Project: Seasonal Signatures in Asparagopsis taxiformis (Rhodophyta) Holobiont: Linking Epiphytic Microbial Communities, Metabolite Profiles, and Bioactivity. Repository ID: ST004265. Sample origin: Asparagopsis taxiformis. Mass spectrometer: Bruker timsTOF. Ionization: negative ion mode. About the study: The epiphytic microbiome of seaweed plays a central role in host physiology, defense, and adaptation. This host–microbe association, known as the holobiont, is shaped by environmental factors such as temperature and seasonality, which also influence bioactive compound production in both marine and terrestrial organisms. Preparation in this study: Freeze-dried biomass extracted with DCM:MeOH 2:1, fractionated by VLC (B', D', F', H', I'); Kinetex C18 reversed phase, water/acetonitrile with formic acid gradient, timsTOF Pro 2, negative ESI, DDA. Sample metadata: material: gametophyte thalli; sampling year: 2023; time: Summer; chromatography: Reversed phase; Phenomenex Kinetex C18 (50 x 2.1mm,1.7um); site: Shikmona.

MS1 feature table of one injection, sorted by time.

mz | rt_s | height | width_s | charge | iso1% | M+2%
720.2963 | 689 | 3.2e3 | 11 | - | - | -
244.8282 | 691 | 1.7e3 | 41 | - | - | -
325.3116 | 692 | 3.9e3 | 14 | - | - | -
316.8897 | 694 | 2.2e3 | 19 | - | - | -
935.4930 | 694 | 2.2e3 | 12 | - | - | -
196.9023 | 695 | 4.8e3 | 81 | - | - | -
156.9433 | 695 | 1.7e3 | 16 | - | - | -
645.1209 | 696 | 2.7e3 | 13 | - | - | -
239.9118 | 696 | 2.2e3 | 20 | - | - | -
234.9207 | 696 | 1.8e3 | 12 | - | - | -
933.4925 | 696 | 1.7e3 | 10 | - | - | -
647.1186 | 697 | 7.3e3 | 13 | 1 | 28 | 103
376.8562 | 697 | 3.5e3 | 17 | - | - | -
154.9475 | 697 | 3.1e3 | 46 | - | - | -
216.8542 | 697 | 2.7e3 | 43 | - | - | -
695.1214 | 697 | 2.1e3 | 11 | - | - | -
174.9539 | 697 | 1.8e3 | 12 | - | - | -
651.1132 | 699 | 3.7e3 | 14 | - | - | -
201.8933 | 699 | 3.2e3 | 12 | - | - | -
176.9494 | 699 | 3.2e3 | 24 | - | - | -
300.8750 | 699 | 2.6e3 | 11 | - | - | -
356.8485 | 699 | 2.5e3 | 22 | - | - | -
693.1241 | 699 | 2.2e3 | 10 | - | - | -
417.8141 | 699 | 1.4e3 | 7 | - | - | -
318.8853 | 700 | 6.9e3 | 11 | 1 | 23 | 59
240.9081 | 700 | 4.5e3 | 18 | - | - | -
237.9159 | 700 | 3.8e3 | 20 | - | - | -
100.9680 | 700 | 2.9e3 | 16 | - | - | -
174.8873 | 700 | 2.8e3 | 16 | - | - | -
298.8793 | 700 | 2.7e3 | 14 | - | - | -
418.8114 | 700 | 2.4e3 | 12 | - | - | -
380.8481 | 700 | 2.1e3 | 11 | - | - | -
438.8178 | 700 | 1.6e3 | 9 | - | - | -
440.8140 | 700 | 1.5e3 | 6 | - | - | -
322.8772 | 700 | 1.5e3 | 7 | - | - | -
378.8523 | 701 | 3.0e3 | 16 | - | - | -
178.9452 | 703 | 6.4e3 | 15 | - | - | -
278.8716 | 703 | 6.1e3 | 16 | - | - | -
180.9409 | 703 | 3.8e3 | 15 | - | - | -
416.8147 | 703 | 3.5e3 | 15 | - | - | -
132.9002 | 703 | 3.1e3 | 16 | - | - | -
119.9244 | 703 | 1.8e3 | 11 | - | - | -
256.9230 | 703 | 1.3e3 | 11 | - | - | -
160.9349 | 703 | 1.2e3 | 6 | - | - | -
135.8949 | 704 | 6.9e3 | 20 | - | - | -
198.8974 | 704 | 6.6e3 | 33 | - | - | -
277.8750 | 704 | 5.5e3 | 16 | - | - | -
436.8216 | 704 | 2.4e3 | 13 | - | - | -
384.8362 | 704 | 1.5e3 | 12 | - | - | -
382.8420 | 704 | 1.4e3 | 10 | - | - | -
137.8920 | 705 | 2.4e3 | 14 | - | - | -
256.8469 | 705 | 1.4e3 | 12 | - | - | -
158.9392 | 707 | 3.9e3 | 19 | - | - | -
354.8535 | 709 | 3.3e3 | 27 | - | - | -
134.9733 | 709 | 2.3e3 | 50 | - | - | -
196.8693 | 709 | 1.6e3 | 13 | - | - | -
274.8799 | 710 | 2.8e3 | 19 | - | - | -
180.9265 | 713 | 2.7e3 | 21 | - | - | -
458.8274 | 714 | 2.4e3 | 39 | - | - | -
352.8613 | 716 | 5.4e3 | 22 | - | - | -
246.8983 | 716 | 4.6e3 | 19 | - | - | -
286.8911 | 716 | 3.8e3 | 19 | - | - | -
288.8884 | 716 | 1.6e3 | 15 | - | - | -
392.8550 | 717 | 3.5e3 | 18 | - | - | -
118.9516 | 717 | 3.0e3 | 17 | - | - | -
498.8198 | 717 | 1.7e3 | 19 | - | - | -
188.9056 | 717 | 1.5e3 | 28 | - | - | -
429.2132 | 718 | 1.4e3 | 13 | - | - | -
116.9726 | 719 | 1.7e3 | 16 | - | - | -
226.8306 | 720 | 4.3e3 | 40 | - | - | -
564.7913 | 720 | 1.2e3 | 8 | - | - | -
156.9210 | 722 | 2.1e3 | 52 | - | - | -
238.8704 | 722 | 1.8e3 | 13 | - | - | -
237.8716 | 723 | 1.5e3 | 14 | - | - | -
159.8937 | 723 | 1.3e3 | 8 | - | - | -
234.8723 | 725 | 1.6e3 | 11 | - | - | -
176.8955 | 726 | 4.4e3 | 63 | - | - | -
162.8936 | 726 | 1.9e3 | 17 | - | - | -
240.8710 | 727 | 2.4e3 | 22 | - | - | -
540.8206 | 727 | 2.1e3 | 44 | - | - | -
652.7893 | 727 | 1.6e3 | 19 | - | - | -
428.8601 | 727 | 1.6e3 | 19 | - | - | -
534.8190 | 727 | 1.5e3 | 35 | - | - | -
160.8930 | 727 | 1.2e3 | 13 | - | - | -
178.9031 | 728 | 3.6e3 | 52 | - | - | -
138.9105 | 728 | 3.3e3 | 61 | - | - | -
192.9116 | 728 | 1.9e3 | 56 | - | - | -
580.8129 | 728 | 1.9e3 | 35 | - | - | -
646.7858 | 728 | 1.5e3 | 21 | - | - | -
362.8901 | 728 | 1.2e3 | 9 | - | - | -
310.9354 | 729 | 2.5e3 | 52 | - | - | -
496.7960 | 729 | 1.7e3 | 27 | - | - | -
328.8906 | 729 | 1.3e3 | 8 | - | - | -
195.9060 | 730 | 6.2e3 | 61 | - | - | -
434.8539 | 730 | 2.8e3 | 62 | - | - | -
559.8152 | 730 | 2.5e3 | 23 | - | - | -
640.7817 | 730 | 2.2e3 | 30 | - | - | -
246.9428 | 730 | 2.1e3 | 47 | - | - | -
381.8751 | 730 | 1.9e3 | 18 | - | - | -
322.8972 | 730 | 1.6e3 | 9 | - | - | -
367.8833 | 731 | 6.6e3 | 26 | - | - | -
824.7248 | 731 | 4.7e3 | 25 | - | - | -
162.9601 | 731 | 3.9e3 | 51 | - | - | -
718.7615 | 731 | 3.6e3 | 24 | - | - | -
579.8124 | 731 | 3.0e3 | 25 | - | - | -
665.7801 | 731 | 2.4e3 | 17 | - | - | -
395.8509 | 731 | 1.9e3 | 25 | - | - | -
184.9678 | 731 | 1.9e3 | 28 | - | - | -
673.7670 | 731 | 1.3e3 | 14 | - | - | -
758.7526 | 731 | 1.3e3 | 11 | - | - | -
930.6908 | 732 | 1.9e3 | 23 | - | - | -
373.8858 | 732 | 1.7e3 | 29 | - | - | -
620.7850 | 732 | 1.5e3 | 21 | - | - | -
738.7587 | 732 | 1.3e3 | 6 | - | - | -
840.6996 | 732 | 1.3e3 | 15 | - | - | -
256.9270 | 732 | 1.2e3 | 8 | - | - | -
347.8869 | 733 | 7.5e3 | 27 | - | - | -
284.8678 | 733 | 3.5e3 | 46 | - | - | -
456.8041 | 733 | 3.1e3 | 32 | - | - | -
310.8781 | 733 | 2.9e3 | 59 | - | - | -
390.8319 | 733 | 2.8e3 | 40 | - | - | -
408.8559 | 733 | 2.6e3 | 36 | - | - | -
632.7944 | 733 | 2.6e3 | 16 | - | - | -
562.7998 | 733 | 2.0e3 | 34 | - | - | -
428.8383 | 733 | 1.8e3 | 28 | - | - | -
746.7478 | 733 | 1.1e3 | 10 | - | - | -
546.8251 | 734 | 5.3e3 | 28 | - | - | -
140.9783 | 734 | 4.0e3 | 50 | - | - | -
482.8711 | 734 | 1.9e3 | 28 | - | - | -
375.8697 | 735 | 2.5e3 | 36 | - | - | -
244.8751 | 736 | 5.9e3 | 47 | - | - | -
456.8348 | 736 | 3.4e3 | 38 | - | - | -
376.9071 | 736 | 3.2e3 | 51 | - | - | -
375.8555 | 736 | 2.8e3 | 24 | - | - | -
522.8064 | 736 | 2.3e3 | 38 | - | - | -
628.7707 | 736 | 1.8e3 | 25 | - | - | -
685.7769 | 736 | 1.7e3 | 15 | - | - | -
368.8847 | 736 | 1.7e3 | 39 | - | - | -
416.8421 | 737 | 4.4e3 | 40 | - | - | -
350.8395 | 737 | 3.2e3 | 42 | - | - | -
384.8767 | 737 | 2.6e3 | 34 | - | - | -
350.8705 | 738 | 4.2e3 | 49 | - | - | -
355.8737 | 738 | 1.7e3 | 16 | - | - | -
270.9428 | 739 | 2.7e3 | 61 | - | - | -
401.8708 | 739 | 2.5e3 | 42 | - | - | -
166.9576 | 739 | 1.7e3 | 49 | - | - | -
272.8836 | 740 | 4.4e3 | 84 | - | - | -
416.8995 | 740 | 2.7e3 | 34 | - | - | -
450.8325 | 740 | 1.2e3 | 17 | - | - | -
596.7848 | 741 | 1.3e3 | 9 | - | - | -
436.8438 | 743 | 2.1e3 | 41 | - | - | -
670.7575 | 743 | 1.3e3 | 10 | - | - | -
417.8613 | 744 | 2.4e3 | 41 | - | - | -
476.8373 | 744 | 1.5e3 | 14 | - | - | -
178.9636 | 744 | 1.3e3 | 7 | - | - | -
500.8166 | 745 | 1.4e3 | 13 | - | - | -
224.9161 | 746 | 2.0e3 | 69 | - | - | -
564.7926 | 746 | 1.5e3 | 22 | - | - | -
142.9963 | 749 | 1.5e3 | 40 | - | - | -
304.9011 | 749 | 1.3e3 | 19 | - | - | -
158.9435 | 755 | 1.1e3 | 12 | - | - | -
364.8759 | 756 | 1.3e3 | 23 | - | - | -
370.8730 | 758 | 2.3e3 | 52 | - | - | -
264.9088 | 758 | 2.2e3 | 62 | - | - | -
134.9731 | 775 | 1.5e3 | 22 | - | - | -
172.9579 | 775 | 1.2e3 | 13 | - | - | -
436.8443 | 782 | 1.4e3 | 5 | - | - | -
154.9474 | 787 | 1.5e3 | 47 | - | - | -
156.9430 | 787 | 1.3e3 | 8 | - | - | -
201.0254 | 793 | 1.6e3 | 8 | - | - | -
142.9961 | 794 | 1.4e3 | 7 | - | - | -
141.0169 | 796 | 5.6e3 | 114 | - | - | -
217.0033 | 800 | 3.7e3 | 46 | - | - | -
201.0256 | 802 | 1.3e3 | 11 | - | - | -
370.8731 | 802 | 1.3e3 | 8 | - | - | -
306.8975 | 809 | 1.7e3 | 47 | - | - | -
288.8876 | 810 | 2.4e3 | 64 | - | - | -
246.9301 | 810 | 1.6e3 | 33 | - | - | -
328.8804 | 811 | 4.8e3 | 67 | - | - | -
434.8465 | 811 | 2.8e3 | 60 | - | - | -
142.9962 | 811 | 1.5e3 | 13 | - | - | -
500.8155 | 814 | 2.2e3 | 57 | - | - | -
204.9708 | 814 | 2.1e3 | 120 | - | - | -
310.9353 | 814 | 1.7e3 | 52 | - | - | -
364.8741 | 814 | 1.7e3 | 23 | - | - | -
222.9150 | 815 | 5.2e3 | 62 | - | - | -
394.8513 | 815 | 4.6e3 | 41 | - | - | -
612.7958 | 815 | 1.6e3 | 8 | - | - | -
311.8924 | 815 | 1.5e3 | 13 | - | - | -
291.8962 | 816 | 1.8e3 | 22 | - | - | -
262.9077 | 816 | 1.6e3 | 35 | - | - | -
397.8598 | 816 | 1.6e3 | 13 | - | - | -
417.8568 | 816 | 1.4e3 | 9 | - | - | -
156.9434 | 817 | 1.8e3 | 50 | - | - | -
381.8694 | 817 | 1.2e3 | 4 | - | - | -
456.8347 | 818 | 2.0e3 | 33 | - | - | -
246.9425 | 818 | 1.5e3 | 27 | - | - | -
144.9647 | 819 | 3.7e3 | 15 | - | - | -
506.8323 | 819 | 2.7e3 | 33 | - | - | -
522.8059 | 819 | 1.2e3 | 6 | - | - | -
